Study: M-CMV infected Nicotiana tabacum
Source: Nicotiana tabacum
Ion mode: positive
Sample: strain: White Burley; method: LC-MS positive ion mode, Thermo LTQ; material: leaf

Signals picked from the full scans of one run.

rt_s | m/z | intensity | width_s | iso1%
336 | 567.1 | 1.5e4 | 3 | -
336 | 719.7 | 1.5e4 | 3 | -
336 | 977.4 | 1.4e4 | 4 | -
336 | 856.1 | 1.4e4 | 3 | -
336 | 961.7 | 1.3e4 | 3 | 81
336 | 707.0 | 1.2e4 | 3 | -
336 | 547.8 | 1.2e4 | 6 | -
336 | 609.6 | 1.1e4 | 5 | -
336 | 492.9 | 1.1e4 | 4 | -
336 | 329.4 | 5.8e4 | 2 | -
336 | 801.8 | 5.1e4 | 3 | 51
336 | 289.3 | 4.2e4 | 2 | -
336 | 702.7 | 2.8e4 | 5 | -
336 | 843.7 | 2.6e4 | 3 | 83
336 | 494.0 | 2.0e4 | 2 | -
336 | 579.7 | 1.1e4 | 4 | -
336 | 337.4 | 3.3e4 | 3 | 33
336 | 670.5 | 2.6e4 | 3 | 53
336 | 762.3 | 2.2e4 | 3 | -
336 | 600.6 | 2.1e4 | 3 | -
336 | 568.6 | 2.0e4 | 3 | -
336 | 920.2 | 1.6e4 | 4 | -
336 | 649.8 | 1.4e4 | 4 | -
336 | 569.6 | 1.3e4 | 3 | -
336 | 425.5 | 1.2e4 | 5 | -
336 | 715.6 | 1.1e4 | 5 | -
336 | 267.3 | 1.1e4 | 5 | -
337 | 882.2 | 4.7e4 | 2 | 35
337 | 820.9 | 4.7e4 | 2 | 49
337 | 717.6 | 3.5e4 | 4 | -
337 | 958.6 | 3.4e4 | 5 | -
337 | 880.8 | 3.4e4 | 5 | -
337 | 861.7 | 3.4e4 | 2 | 85
337 | 315.4 | 2.8e4 | 1 | -
337 | 782.7 | 2.6e4 | 5 | -
337 | 794.0 | 2.6e4 | 3 | -
337 | 891.5 | 2.4e4 | 4 | -
337 | 629.0 | 2.4e4 | 2 | -
337 | 892.6 | 2.4e4 | 4 | 52
337 | 978.6 | 2.4e4 | 5 | -
